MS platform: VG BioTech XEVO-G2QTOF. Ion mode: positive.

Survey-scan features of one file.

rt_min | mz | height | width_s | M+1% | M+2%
4.87 | 481.207 | 7.9e2 | 2 | - | -
4.87 | 1067.484 | 7.0e2 | 1 | - | -
4.87 | 1048.493 | 6.2e2 | 3 | - | -
4.87 | 789.326 | 6.3e2 | 1 | - | -
4.87 | 939.430 | 6.3e2 | 1 | - | -
4.87 | 955.405 | 7.0e2 | 2 | - | -
4.87 | 424.201 | 7.6e2 | 1 | - | -
4.87 | 970.344 | 6.4e2 | 2 | - | -
4.87 | 956.383 | 5.6e2 | 1 | 37 | -
4.88 | 641.253 | 6.8e2 | 2 | - | -
4.88 | 1071.528 | 6.0e2 | 1 | - | -
4.88 | 971.361 | 5.5e2 | 1 | - | -
4.88 | 498.183 | 1.5e3 | 3 | 32 | -
4.88 | 955.392 | 1.1e3 | 1 | 41 | 18
4.88 | 552.224 | 9.4e2 | 3 | 45 | -
4.88 | 231.050 | 9.1e2 | 4 | - | -
4.88 | 120.088 | 6.0e2 | 3 | - | -
4.88 | 136.119 | 1.1e3 | 3 | - | -
4.88 | 574.277 | 9.2e2 | 1 | - | -
4.88 | 1064.488 | 9.1e2 | 2 | 40 | -
4.88 | 1067.507 | 7.6e2 | 1 | - | -
4.88 | 1083.521 | 6.6e2 | 0 | - | -
4.89 | 934.458 | 5.6e2 | 2 | - | -
4.89 | 505.281 | 1.5e3 | 3 | - | -
4.89 | 1083.482 | 6.1e2 | 1 | - | -
4.89 | 640.266 | 5.8e2 | 1 | - | -
4.89 | 585.243 | 5.5e2 | 1 | - | -
4.89 | 176.151 | 1.3e3 | 4 | - | -
4.89 | 547.206 | 7.6e2 | 1 | - | -
4.89 | 467.236 | 6.6e2 | 1 | - | -
4.89 | 623.277 | 7.9e2 | 1 | - | -
4.89 | 726.312 | 5.6e2 | 1 | - | -
4.90 | 557.258 | 6.0e2 | 1 | - | -
4.90 | 424.205 | 5.5e2 | 1 | - | -
4.90 | 665.302 | 7.1e2 | 2 | 44 | -
4.90 | 565.202 | 9.1e2 | 1 | - | -
4.90 | 564.251 | 7.6e2 | 3 | - | -
4.90 | 421.190 | 7.3e2 | 1 | 40 | -
4.90 | 567.216 | 6.1e2 | 2 | - | -
4.90 | 487.272 | 8.9e2 | 2 | - | -
4.90 | 817.318 | 5.7e2 | 1 | 39 | -
4.91 | 549.213 | 1.2e3 | 1 | - | -
4.91 | 136.121 | 7.6e2 | 1 | - | -
4.91 | 640.279 | 8.4e2 | 2 | - | -
4.91 | 547.200 | 1.8e3 | 3 | - | -
4.91 | 565.209 | 1.5e3 | 3 | - | -
4.91 | 522.214 | 1.4e3 | 1 | - | -
4.91 | 328.232 | 1.1e3 | 1 | - | -
4.91 | 207.138 | 8.6e2 | 3 | - | -
4.91 | 604.361 | 7.5e2 | 1 | - | -
4.91 | 585.238 | 1.2e3 | 3 | - | -
4.91 | 567.234 | 1.0e3 | 3 | - | -
4.91 | 626.294 | 6.8e2 | 1 | - | -
4.91 | 665.310 | 5.7e2 | 1 | - | -
4.92 | 301.179 | 1.3e3 | 3 | - | -
4.92 | 522.210 | 1.3e3 | 2 | - | -
4.92 | 425.163 | 7.0e2 | 3 | - | -
4.92 | 810.353 | 6.3e2 | 1 | - | -
4.92 | 605.365 | 1.1e3 | 4 | - | -
4.92 | 451.248 | 8.9e2 | 4 | - | -
4.92 | 990.487 | 8.8e2 | 3 | - | -
4.92 | 785.432 | 8.2e2 | 2 | - | -
4.92 | 1247.653 | 5.9e2 | 1 | - | -
4.92 | 545.239 | 1.2e3 | 2 | 32 | -
4.92 | 235.168 | 8.7e2 | 2 | - | -
4.92 | 622.367 | 8.0e2 | 1 | - | -
4.92 | 567.213 | 7.0e2 | 3 | - | -
4.92 | 215.179 | 5.8e2 | 4 | - | -
4.93 | 460.314 | 1.2e3 | 2 | - | -
4.93 | 426.308 | 9.8e2 | 4 | 38 | -
4.93 | 441.215 | 8.5e2 | 1 | - | -
4.93 | 1246.648 | 7.9e2 | 2 | - | -
4.93 | 187.097 | 5.6e2 | 3 | - | -
4.93 | 791.418 | 5.5e2 | 1 | 56 | -
4.93 | 251.178 | 1.7e3 | 2 | - | -
4.93 | 607.275 | 1.6e3 | 1 | - | -
4.93 | 469.258 | 1.2e3 | 4 | - | -
4.93 | 809.434 | 8.5e2 | 2 | - | -
4.93 | 387.269 | 8.4e2 | 2 | - | -
4.93 | 449.228 | 7.8e2 | 1 | - | -
4.93 | 605.375 | 7.3e2 | 1 | - | -
4.93 | 828.444 | 7.0e2 | 1 | - | -
4.93 | 421.237 | 6.4e2 | 2 | - | -
4.93 | 251.180 | 1.5e3 | 2 | 24 | -
4.93 | 549.220 | 1.1e3 | 1 | - | -
4.93 | 576.299 | 8.8e2 | 1 | - | -
4.93 | 253.198 | 5.7e2 | 2 | - | -
4.93 | 283.171 | 5.7e2 | 2 | - | -
4.93 | 389.284 | 5.6e2 | 3 | - | -
4.93 | 621.356 | 1.5e3 | 1 | 34 | -
4.93 | 594.292 | 1.2e3 | 1 | - | -
4.93 | 467.242 | 1.1e3 | 3 | - | -
4.93 | 567.227 | 1.0e3 | 6 | - | -
4.93 | 659.261 | 7.9e2 | 1 | - | -
4.93 | 173.132 | 6.3e2 | 3 | - | -
4.93 | 219.175 | 6.2e2 | 4 | - | -
4.93 | 1013.508 | 5.9e2 | 3 | - | -
4.93 | 367.123 | 5.9e2 | 3 | - | -
4.93 | 157.158 | 7.4e2 | 2 | - | -
4.93 | 647.380 | 6.4e2 | 4 | 48 | -
4.93 | 461.238 | 6.3e2 | 1 | - | -
4.93 | 810.441 | 5.8e2 | 2 | - | -
4.93 | 545.252 | 5.7e2 | 1 | - | -
4.93 | 623.377 | 5.7e2 | 3 | 48 | -
4.93 | 564.262 | 5.4e2 | 1 | - | -
4.94 | 1031.521 | 5.7e2 | 1 | - | -
4.94 | 223.134 | 5.5e2 | 3 | - | -
4.94 | 585.330 | 5.4e2 | 1 | - | -
4.94 | 827.441 | 1.6e3 | 2 | - | -
4.94 | 291.211 | 1.1e3 | 6 | - | -
4.94 | 487.257 | 6.4e2 | 1 | - | -
4.94 | 271.207 | 6.3e2 | 2 | - | -
4.94 | 346.246 | 1.7e3 | 6 | - | -
4.94 | 205.072 | 1.3e3 | 2 | - | -
4.94 | 990.508 | 1.1e3 | 1 | - | -
4.94 | 317.248 | 7.8e2 | 2 | - | -
4.94 | 525.366 | 6.6e2 | 2 | - | -
4.94 | 989.516 | 8.9e2 | 1 | - | -
4.94 | 1031.501 | 8.8e2 | 2 | - | -
4.94 | 408.298 | 6.9e2 | 3 | - | -
4.94 | 147.118 | 5.8e2 | 2 | - | -
4.94 | 421.276 | 6.1e2 | 2 | - | -
4.94 | 310.221 | 5.9e2 | 1 | - | -
4.95 | 641.252 | 1.1e3 | 2 | - | -
4.95 | 547.190 | 6.6e2 | 1 | - | -
4.95 | 809.446 | 6.4e2 | 1 | - | -
4.95 | 989.479 | 1.2e3 | 1 | - | -
4.95 | 604.353 | 8.8e2 | 1 | - | -
4.95 | 311.241 | 8.4e2 | 1 | - | -
4.95 | 635.305 | 6.9e2 | 1 | - | -
4.95 | 271.202 | 5.7e2 | 1 | - | -
4.95 | 571.186 | 5.6e2 | 2 | - | -
4.95 | 1193.550 | 1.5e3 | 2 | - | -
4.95 | 303.231 | 8.2e2 | 2 | - | -
4.95 | 1193.561 | 1.8e3 | 2 | - | -
4.95 | 487.264 | 8.4e2 | 1 | - | -
4.95 | 659.272 | 6.2e2 | 1 | - | -
4.95 | 439.282 | 6.1e2 | 1 | - | -
4.95 | 1013.491 | 5.7e2 | 0 | - | -
4.95 | 551.284 | 5.5e2 | 2 | - | -
4.95 | 285.221 | 9.9e2 | 4 | - | -
4.95 | 563.251 | 7.9e2 | 1 | - | -
4.95 | 453.260 | 6.9e2 | 1 | - | -
4.95 | 449.234 | 5.9e2 | 1 | - | -
4.95 | 457.292 | 5.5e2 | 1 | - | -
4.96 | 827.453 | 8.7e2 | 1 | - | -
4.96 | 267.175 | 7.0e2 | 3 | - | -
4.96 | 818.306 | 7.7e2 | 1 | - | -
4.96 | 439.276 | 6.5e2 | 1 | - | -
4.96 | 809.440 | 5.7e2 | 1 | - | -
4.96 | 453.266 | 7.4e2 | 1 | - | -
4.96 | 635.316 | 7.3e2 | 3 | - | -
4.96 | 315.144 | 6.2e2 | 2 | - | -
4.96 | 299.200 | 6.1e2 | 4 | - | -
4.96 | 637.313 | 8.9e2 | 1 | - | -
4.96 | 485.254 | 8.7e2 | 1 | - | -
4.96 | 551.230 | 8.6e2 | 2 | 51 | -
4.96 | 827.422 | 5.5e2 | 1 | - | -
4.97 | 637.306 | 1.4e3 | 3 | 33 | -
4.97 | 809.421 | 7.0e2 | 1 | - | -
4.97 | 287.201 | 6.4e2 | 1 | - | -
4.97 | 239.181 | 6.1e2 | 3 | - | -
4.97 | 814.298 | 1.6e3 | 2 | - | -
4.97 | 303.234 | 8.4e2 | 1 | - | -
4.97 | 771.385 | 6.2e2 | 0 | - | -
4.97 | 504.285 | 5.5e2 | 2 | - | -
4.97 | 1082.488 | 1.2e3 | 1 | - | -
4.97 | 1210.587 | 6.2e2 | 1 | - | -
4.97 | 127.039 | 1.6e3 | 5 | - | -
4.97 | 646.365 | 8.1e2 | 1 | - | -
4.97 | 735.311 | 6.5e2 | 1 | - | -
4.97 | 663.372 | 6.3e2 | 1 | - | -
4.97 | 755.325 | 8.7e2 | 1 | - | -
4.97 | 310.225 | 7.3e2 | 2 | - | -
4.98 | 535.236 | 8.0e2 | 2 | - | -
4.98 | 317.249 | 6.9e2 | 3 | - | -
4.98 | 269.190 | 1.3e3 | 2 | - | -
4.98 | 814.285 | 1.0e3 | 2 | - | -
4.98 | 367.126 | 1.0e3 | 2 | - | -
4.98 | 281.227 | 9.9e2 | 2 | - | -
4.98 | 122.027 | 8.6e2 | 3 | - | -
4.98 | 794.357 | 7.7e2 | 1 | - | -
4.98 | 407.288 | 7.5e2 | 1 | - | -
4.98 | 532.787 | 5.5e2 | 1 | - | -
4.98 | 251.179 | 1.6e3 | 5 | 18 | -
4.98 | 790.411 | 1.4e3 | 3 | 35 | -
4.98 | 1264.658 | 9.9e2 | 2 | - | -
4.98 | 588.263 | 7.1e2 | 3 | - | -
4.98 | 310.229 | 7.0e2 | 2 | - | -
4.98 | 990.428 | 1.1e3 | 1 | - | -
4.98 | 771.396 | 1.0e3 | 3 | - | -
4.98 | 991.387 | 9.8e2 | 1 | - | -
4.98 | 175.151 | 6.1e2 | 1 | - | -
4.99 | 609.284 | 1.7e3 | 1 | - | -
4.99 | 286.131 | 8.3e2 | 3 | - | -
4.99 | 771.408 | 6.5e2 | 2 | - | -
4.99 | 576.300 | 1.5e3 | 2 | - | -
4.99 | 285.630 | 1.4e3 | 3 | - | -
4.99 | 991.407 | 1.7e3 | 2 | - | -
4.99 | 294.636 | 1.3e3 | 4 | - | -
